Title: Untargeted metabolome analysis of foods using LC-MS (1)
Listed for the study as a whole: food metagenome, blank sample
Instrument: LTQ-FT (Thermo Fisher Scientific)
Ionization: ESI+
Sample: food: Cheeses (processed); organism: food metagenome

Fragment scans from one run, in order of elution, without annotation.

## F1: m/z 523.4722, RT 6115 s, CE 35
strong (>30%): 211.001 239.066
medium (5-30%): 507.506 506.841 211.961 183.146 240.107 193.145
weak (<5%): 493.096 221.097

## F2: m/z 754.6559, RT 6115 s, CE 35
strong (>30%): 628.543 625.555 602.536 418.388 383.798 311.206 668.477 749.361 591.354 497.814

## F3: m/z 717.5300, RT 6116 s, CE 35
strong (>30%): 575.527
medium (5-30%): 576.609

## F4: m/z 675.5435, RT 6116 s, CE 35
strong (>30%): 658.512 657.593
medium (5-30%): 535.410 573.493 587.787 557.680 539.325 491.340 301.249 618.819

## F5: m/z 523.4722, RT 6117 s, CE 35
strong (>30%): 238.976 211.032 507.377
medium (5-30%): 240.175 212.133 493.434 267.061 164.874 151.121 183.039

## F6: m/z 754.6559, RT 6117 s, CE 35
strong (>30%): 736.715 711.593 680.308 638.150 708.054 414.868 625.682
medium (5-30%): 710.467 526.374 482.752

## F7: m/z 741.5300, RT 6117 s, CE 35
strong (>30%): 600.583 599.602
medium (5-30%): 413.310 411.506 541.147 694.996 595.938 723.740 385.146 592.828

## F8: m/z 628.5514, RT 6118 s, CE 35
strong (>30%): 523.516 355.384 383.398
medium (5-30%): 611.272
weak (<5%): 327.296 411.348

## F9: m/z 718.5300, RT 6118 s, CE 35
strong (>30%): 576.580 577.578
medium (5-30%): 575.519

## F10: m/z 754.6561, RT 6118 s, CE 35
strong (>30%): 605.404 521.878 613.486
medium (5-30%): 481.468 435.213 737.496 719.344 524.586 537.180 636.501

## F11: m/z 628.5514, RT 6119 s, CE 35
strong (>30%): 524.508 355.310 523.513 356.314 383.285
medium (5-30%): 384.326 612.167 411.273 611.113
weak (<5%): 328.259

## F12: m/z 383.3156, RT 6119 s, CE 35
strong (>30%): 239.070
medium (5-30%): 211.135 136.987 123.069 221.273 165.008 183.050 155.073 151.042 125.016

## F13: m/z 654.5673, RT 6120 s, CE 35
strong (>30%): 549.461 355.346 409.349
medium (5-30%): 383.308 637.627 381.424 636.838
weak (<5%): 495.431

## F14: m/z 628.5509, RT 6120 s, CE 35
strong (>30%): 523.511 355.309 383.329
medium (5-30%): 611.183 327.358

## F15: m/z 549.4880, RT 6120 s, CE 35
strong (>30%): 265.219 285.274 211.136 247.067 475.444
medium (5-30%): 239.205 218.982 531.702 530.795 293.307

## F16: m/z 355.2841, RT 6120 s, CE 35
strong (>30%): 210.994
medium (5-30%): 109.034 123.098 193.240 137.026
weak (<5%): 337.406 151.068

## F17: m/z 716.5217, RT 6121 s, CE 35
strong (>30%): 576.544 577.629
medium (5-30%): 575.638

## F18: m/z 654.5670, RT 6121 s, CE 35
strong (>30%): 549.510 355.289 409.359
medium (5-30%): 637.551 383.323 381.427 636.712
weak (<5%): 635.763 495.564

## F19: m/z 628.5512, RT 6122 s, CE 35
strong (>30%): 523.488 355.299 383.344
medium (5-30%): 611.281
weak (<5%): 327.356 411.458

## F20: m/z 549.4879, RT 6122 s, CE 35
strong (>30%): 265.296 211.090 247.254 285.256 531.289 239.175
medium (5-30%): 475.940 237.169 443.371 162.922

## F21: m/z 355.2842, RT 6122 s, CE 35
strong (>30%): 211.069
medium (5-30%): 122.949 137.023 151.053
weak (<5%): 108.999 337.227 267.135 193.208 127.048

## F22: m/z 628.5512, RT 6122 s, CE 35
strong (>30%): 523.504 355.313 524.592 383.341 384.449 356.405
medium (5-30%): 612.391 327.282 610.707 412.361

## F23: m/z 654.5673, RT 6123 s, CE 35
strong (>30%): 549.529 355.378 409.322
medium (5-30%): 637.574 383.274 636.737 381.434

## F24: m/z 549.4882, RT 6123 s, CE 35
strong (>30%): 265.310 211.116 285.351 247.166
medium (5-30%): 531.421 239.048 237.217 321.359 313.294 163.092

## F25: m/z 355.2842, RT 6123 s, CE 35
strong (>30%): 211.029
medium (5-30%): 122.960 110.857 137.163 337.392
weak (<5%): 193.165 284.923 109.129 267.152

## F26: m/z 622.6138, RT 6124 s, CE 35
strong (>30%): 604.533
medium (5-30%): 605.449
weak (<5%): 591.432 443.151 451.085

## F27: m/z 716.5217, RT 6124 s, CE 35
strong (>30%): 577.647 576.786
medium (5-30%): 701.465 575.546
weak (<5%): 613.476 592.708 674.755 650.349 437.434 700.481

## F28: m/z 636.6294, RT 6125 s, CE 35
strong (>30%): 618.657
medium (5-30%): 505.337 619.592
weak (<5%): 600.663 272.241 548.318 369.283 606.813 196.152 354.994

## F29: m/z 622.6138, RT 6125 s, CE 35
strong (>30%): 604.630 604.006
weak (<5%): 586.616 505.599 591.388 578.852 605.461 552.351 561.234 265.181

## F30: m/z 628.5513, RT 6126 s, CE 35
strong (>30%): 523.501 355.312 524.511 383.357 356.430
medium (5-30%): 384.426 327.336 611.315
weak (<5%): 612.325 411.407

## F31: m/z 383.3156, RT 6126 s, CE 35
strong (>30%): 239.041
medium (5-30%): 211.136 365.350 123.089 165.096 127.030 108.917 154.879 137.057
weak (<5%): 257.220

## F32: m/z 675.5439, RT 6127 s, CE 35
strong (>30%): 657.552
medium (5-30%): 336.210 656.564 598.272 338.409
weak (<5%): 228.996 337.247 339.368 533.546 587.414

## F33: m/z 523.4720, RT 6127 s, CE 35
strong (>30%): 239.133 211.109
medium (5-30%): 506.383 505.386 182.923 193.091 221.084 419.410 151.057 323.373

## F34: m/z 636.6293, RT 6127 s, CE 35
strong (>30%): 618.683
medium (5-30%): 526.477 516.860 227.161 507.208
weak (<5%): 617.601 627.232 369.668 520.723 544.707

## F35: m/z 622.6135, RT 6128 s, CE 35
strong (>30%): 604.731 604.085
medium (5-30%): 586.862
weak (<5%): 605.571 591.491 573.156

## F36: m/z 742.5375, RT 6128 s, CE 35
strong (>30%): 601.484

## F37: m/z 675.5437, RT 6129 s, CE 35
strong (>30%): 657.479
medium (5-30%): 336.181 561.501
weak (<5%): 403.438 397.361 334.365 492.844 481.301 509.810 609.280

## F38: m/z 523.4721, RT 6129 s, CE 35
strong (>30%): 211.113 239.132
medium (5-30%): 506.667 150.926 193.104 504.872 183.142
weak (<5%): 474.260 494.558 505.936

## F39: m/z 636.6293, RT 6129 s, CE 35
strong (>30%): 618.608
weak (<5%): 581.735 619.414 206.982 341.786 495.470 562.494 423.326

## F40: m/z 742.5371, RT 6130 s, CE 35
strong (>30%): 601.588
medium (5-30%): 600.826

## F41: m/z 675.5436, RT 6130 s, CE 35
strong (>30%): 657.343
medium (5-30%): 336.214 658.394 598.378 587.509 337.242 656.239
weak (<5%): 636.880 379.459 419.280

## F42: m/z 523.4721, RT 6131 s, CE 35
strong (>30%): 239.139 211.118
medium (5-30%): 505.234 193.085 221.008 183.125 506.263 492.135 463.401 295.105

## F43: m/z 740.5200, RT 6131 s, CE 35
strong (>30%): 599.484
medium (5-30%): 479.348 551.557 578.707 440.209 661.639 651.583 721.910
weak (<5%): 610.748 382.719

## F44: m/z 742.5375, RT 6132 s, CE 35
strong (>30%): 601.476

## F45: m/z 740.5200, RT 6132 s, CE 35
strong (>30%): 599.402
medium (5-30%): 646.617 722.723 642.727 634.956 507.744 291.283
weak (<5%): 493.285 468.442 629.474

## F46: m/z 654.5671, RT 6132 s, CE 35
strong (>30%): 355.274 550.612 549.502 356.402 409.370 410.361
medium (5-30%): 383.293 637.634 638.587 636.743

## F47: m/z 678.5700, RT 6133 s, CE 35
strong (>30%): 661.362 590.813 544.698 551.697 629.733 397.384 618.859 660.551 532.568 618.185

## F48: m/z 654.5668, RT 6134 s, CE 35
strong (>30%): 550.543 356.282 355.341 409.430 549.537 410.437
medium (5-30%): 638.531 384.425 382.327 383.300

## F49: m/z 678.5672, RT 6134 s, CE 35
strong (>30%): 661.184
medium (5-30%): 660.045 590.000 590.963 254.026 317.048 396.361 587.958 513.367 643.108

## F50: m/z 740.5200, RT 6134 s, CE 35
strong (>30%): 599.556
medium (5-30%): 499.506 374.286 738.723 722.516 400.363 624.454 652.207 417.063 641.762

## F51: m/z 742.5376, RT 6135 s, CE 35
strong (>30%): 602.587
medium (5-30%): 601.505

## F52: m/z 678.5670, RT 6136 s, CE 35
strong (>30%): 661.338 660.570 473.107 613.819
medium (5-30%): 659.686 317.394 474.532 559.497 629.232 418.661

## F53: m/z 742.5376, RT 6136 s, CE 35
strong (>30%): 603.559
medium (5-30%): 602.647
weak (<5%): 601.582 726.811 437.353 604.216 543.439 725.489 640.759

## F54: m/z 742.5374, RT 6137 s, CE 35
strong (>30%): 602.638
medium (5-30%): 601.656

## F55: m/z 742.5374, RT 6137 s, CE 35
strong (>30%): 603.664 602.680
medium (5-30%): 601.453 727.028

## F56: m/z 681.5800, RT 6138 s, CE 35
strong (>30%): 576.539 383.338 575.486 381.335 409.416 407.407 382.305 663.056
medium (5-30%): 664.577 384.356

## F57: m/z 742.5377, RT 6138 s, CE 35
strong (>30%): 602.616 602.006
weak (<5%): 725.911

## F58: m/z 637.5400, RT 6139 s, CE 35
strong (>30%): 549.593 409.426 355.260 619.607 618.631 381.262
medium (5-30%): 383.330 581.367 591.437 438.457

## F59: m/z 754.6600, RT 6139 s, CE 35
strong (>30%): 625.601 666.394 669.504 568.132 391.408 445.290 564.483 736.669 573.625 726.436

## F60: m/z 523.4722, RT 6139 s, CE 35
strong (>30%): 239.084 211.150
medium (5-30%): 212.132 506.738 240.182 221.126 313.170 295.176 267.283 165.057

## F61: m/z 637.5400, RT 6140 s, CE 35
strong (>30%): 409.377 549.670 355.275 618.696
medium (5-30%): 619.731 383.345 381.391 549.062 581.399
weak (<5%): 600.468

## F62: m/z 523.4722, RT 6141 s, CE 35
strong (>30%): 210.962 239.108
medium (5-30%): 240.171 211.966 193.061 221.176 493.055 507.465 506.104 183.144

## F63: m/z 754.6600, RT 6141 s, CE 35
strong (>30%): 736.749 625.647 666.272 575.733
medium (5-30%): 504.571 644.455 720.782 563.275 507.456 383.256

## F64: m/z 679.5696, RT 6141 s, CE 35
strong (>30%): 383.377 575.531 381.270 576.530 409.363
medium (5-30%): 407.282 384.317 547.564 382.146 523.557

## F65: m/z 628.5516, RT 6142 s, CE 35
strong (>30%): 523.602 355.294 383.362
medium (5-30%): 611.319
weak (<5%): 327.290

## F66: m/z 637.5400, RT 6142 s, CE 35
strong (>30%): 618.600 409.500 549.506 355.267 619.626
medium (5-30%): 581.173 381.347 383.439 469.301
weak (<5%): 519.413

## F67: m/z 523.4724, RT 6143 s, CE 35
strong (>30%): 239.104 211.021
medium (5-30%): 240.151 212.068 507.407 150.920 183.003 193.074 506.260
weak (<5%): 295.362

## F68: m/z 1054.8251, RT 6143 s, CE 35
strong (>30%): 601.548
weak (<5%): 1010.930 735.646 1037.184 755.891 655.219 602.193 708.651

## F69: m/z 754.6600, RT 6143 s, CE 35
strong (>30%): 736.591 453.417 642.881 510.263 362.103 624.840 625.543 411.226 579.692
medium (5-30%): 695.703

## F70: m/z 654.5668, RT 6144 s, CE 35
strong (>30%): 549.514 355.316 409.371
medium (5-30%): 383.370 637.538 381.309 636.688
weak (<5%): 509.654

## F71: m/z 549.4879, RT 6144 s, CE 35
strong (>30%): 265.277 211.088 285.235 247.283
medium (5-30%): 475.460 313.385 531.638 321.290 229.184 500.782

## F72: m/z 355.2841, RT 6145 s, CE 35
strong (>30%): 211.067
medium (5-30%): 109.017 137.051 122.899 193.150
weak (<5%): 337.324 110.989 151.033

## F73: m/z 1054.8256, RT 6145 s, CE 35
strong (>30%): 601.504
weak (<5%): 759.133 913.549 771.229

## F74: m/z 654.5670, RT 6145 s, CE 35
strong (>30%): 549.520 355.306 409.464
medium (5-30%): 637.379 383.373 381.427
weak (<5%): 636.522 635.740 510.522

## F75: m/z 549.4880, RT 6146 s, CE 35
strong (>30%): 265.222 211.104 285.235 247.174
medium (5-30%): 475.452 237.162 321.293 313.343 239.184 531.382

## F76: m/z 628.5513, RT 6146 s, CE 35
strong (>30%): 523.502 355.382 383.331
medium (5-30%): 611.175 327.215
weak (<5%): 411.369

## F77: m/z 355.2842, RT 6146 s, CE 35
strong (>30%): 211.022
medium (5-30%): 123.061 137.047 110.961 193.014 109.039
weak (<5%): 337.142 150.840

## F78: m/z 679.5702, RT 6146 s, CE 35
strong (>30%): 523.514 381.339 383.457 576.610 575.540
medium (5-30%): 407.335 408.202 382.120 663.363 384.392

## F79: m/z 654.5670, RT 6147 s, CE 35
strong (>30%): 549.573 355.324 409.440
medium (5-30%): 383.326 637.552 381.406 636.804 509.486
weak (<5%): 635.567 510.487

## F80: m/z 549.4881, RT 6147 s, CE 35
strong (>30%): 265.297 211.018
medium (5-30%): 237.183 239.113 285.290 531.475 475.536 313.304 219.196 269.334

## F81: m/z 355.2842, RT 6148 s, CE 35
strong (>30%): 211.075
medium (5-30%): 123.049 108.994 137.064 193.126 110.939 337.379
weak (<5%): 151.008

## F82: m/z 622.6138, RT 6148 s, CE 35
strong (>30%): 604.500
medium (5-30%): 603.605
weak (<5%): 586.689 265.232 592.717 537.444 481.416 576.847 548.504 573.427

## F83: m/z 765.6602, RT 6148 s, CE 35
strong (>30%): 722.278 331.352 709.567 419.440 666.391 707.979 716.134 661.456 665.504 258.867

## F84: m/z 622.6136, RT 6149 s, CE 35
strong (>30%): 604.506
weak (<5%): 586.689 605.404

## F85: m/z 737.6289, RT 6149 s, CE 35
strong (>30%): 591.620 495.346 215.185 457.411 528.697 621.592 565.678 679.212
medium (5-30%): 467.793 438.171

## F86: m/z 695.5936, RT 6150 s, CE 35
strong (>30%): 664.461 677.314 678.180 635.336 476.561
medium (5-30%): 355.362 589.073 649.879 639.754 523.536

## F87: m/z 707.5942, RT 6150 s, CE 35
strong (>30%): 355.411 549.465 689.415 409.434 637.430 601.544
medium (5-30%): 690.439 602.617 573.526 671.608

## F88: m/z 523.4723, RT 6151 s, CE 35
strong (>30%): 211.041 239.143
medium (5-30%): 221.245 193.214 505.461 183.002 491.412 372.904 165.084 151.093

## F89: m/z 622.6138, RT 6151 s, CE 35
strong (>30%): 604.704
medium (5-30%): 603.872 586.705
weak (<5%): 477.414 591.528 590.421 524.400 573.464 479.479 580.184

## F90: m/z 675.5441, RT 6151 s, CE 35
strong (>30%): 657.569
medium (5-30%): 656.407 629.523 615.554 514.123 587.442 339.397 598.439 336.219 591.678

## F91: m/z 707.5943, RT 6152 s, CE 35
strong (>30%): 549.606 355.425 409.349
medium (5-30%): 690.463 689.651 573.630 407.285 637.658 601.379 602.499

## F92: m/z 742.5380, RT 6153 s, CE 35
strong (>30%): 601.563
medium (5-30%): 600.935

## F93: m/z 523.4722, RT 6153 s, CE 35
strong (>30%): 211.078 239.130
medium (5-30%): 505.520 221.276 332.082 183.050 269.249 366.911 266.248
weak (<5%): 285.145

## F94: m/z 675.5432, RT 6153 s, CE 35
strong (>30%): 657.532
medium (5-30%): 656.640 598.548 597.500 336.385 639.945 545.686 530.260 495.577 419.028

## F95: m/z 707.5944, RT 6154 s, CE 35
strong (>30%): 355.321 549.601 689.465
medium (5-30%): 601.496 690.691 637.359 573.530 574.401 672.735 407.226

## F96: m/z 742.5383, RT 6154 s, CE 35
strong (>30%): 601.529

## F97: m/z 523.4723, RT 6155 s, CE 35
strong (>30%): 239.115 211.097
medium (5-30%): 183.013 165.166 313.238 491.521
weak (<5%): 150.892 295.112 383.219 285.012

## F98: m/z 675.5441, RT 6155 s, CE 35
strong (>30%): 657.425
medium (5-30%): 336.379 419.480 631.741 339.192 598.666 582.539 350.084 505.592 407.314

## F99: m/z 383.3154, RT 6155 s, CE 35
strong (>30%): 238.960
medium (5-30%): 211.171 221.122 123.033 165.026 182.920 137.008
weak (<5%): 365.408 124.934 322.188

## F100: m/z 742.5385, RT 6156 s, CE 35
strong (>30%): 601.541

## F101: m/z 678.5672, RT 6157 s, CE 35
strong (>30%): 661.208
medium (5-30%): 659.652 620.352 548.340 589.181 594.888 449.378 332.033 506.528
weak (<5%): 622.349

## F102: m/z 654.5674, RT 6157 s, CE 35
strong (>30%): 355.300 550.526 549.625 356.405 409.344
medium (5-30%): 410.350 638.475 637.558 636.589 383.397

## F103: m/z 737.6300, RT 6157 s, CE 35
strong (>30%): 677.773 633.681 663.545 695.474 481.541 634.321 544.358 627.558 575.335 435.372

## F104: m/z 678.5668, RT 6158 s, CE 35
strong (>30%): 661.295 660.623
medium (5-30%): 619.961 391.797 316.815 352.961 291.202 417.081 659.571 561.909

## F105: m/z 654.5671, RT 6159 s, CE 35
strong (>30%): 355.310 549.526 550.539 409.349 356.326
medium (5-30%): 637.456 410.440 383.389 381.340 638.383

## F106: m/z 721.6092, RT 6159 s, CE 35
strong (>30%): 549.597 703.674 605.373 578.602 573.548 447.064
medium (5-30%): 464.405 375.393 465.451 355.386

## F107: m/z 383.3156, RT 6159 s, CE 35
strong (>30%): 239.070
medium (5-30%): 221.090 211.026 123.054 182.962 365.115 151.178 137.135 109.063
weak (<5%): 111.074

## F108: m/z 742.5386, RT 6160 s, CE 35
strong (>30%): 602.568
weak (<5%): 725.921

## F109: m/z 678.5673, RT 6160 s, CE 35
strong (>30%): 661.310
medium (5-30%): 660.597 562.491 646.939 622.284 425.854 589.067 642.550 590.957 291.250

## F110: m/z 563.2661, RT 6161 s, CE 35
strong (>30%): 504.390 545.397 505.365
medium (5-30%): 503.486 546.483 490.352 491.408 548.371 489.451
weak (<5%): 485.351

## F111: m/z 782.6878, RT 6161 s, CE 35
strong (>30%): 467.346 509.418 575.542 439.362 592.604 469.757 560.123 665.924 463.067 593.666

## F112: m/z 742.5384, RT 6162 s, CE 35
strong (>30%): 602.577
medium (5-30%): 601.735

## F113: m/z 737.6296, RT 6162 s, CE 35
strong (>30%): 663.558 621.436 718.229
medium (5-30%): 511.415 479.564 382.427 457.557 545.453 481.320 664.548

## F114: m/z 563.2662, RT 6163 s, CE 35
strong (>30%): 504.372 545.357 505.441
medium (5-30%): 503.351 490.333 546.377 491.330 548.388
weak (<5%): 445.419 489.313

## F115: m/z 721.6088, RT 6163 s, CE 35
strong (>30%): 703.579 637.696 355.363 439.326 326.364 602.658 633.158 437.480 371.277
medium (5-30%): 549.410

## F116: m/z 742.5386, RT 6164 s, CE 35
strong (>30%): 602.442
medium (5-30%): 583.534 655.461 625.571 725.474 645.727 541.342 617.208 504.606 439.318

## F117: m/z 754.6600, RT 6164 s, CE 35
strong (>30%): 625.557 719.756 472.350 711.545 482.380 372.998
medium (5-30%): 737.012 617.652 534.244 467.461

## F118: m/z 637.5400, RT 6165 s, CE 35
strong (>30%): 549.539 355.356 409.367 618.698
medium (5-30%): 381.388 383.343 619.704 581.356
weak (<5%): 436.856 605.659
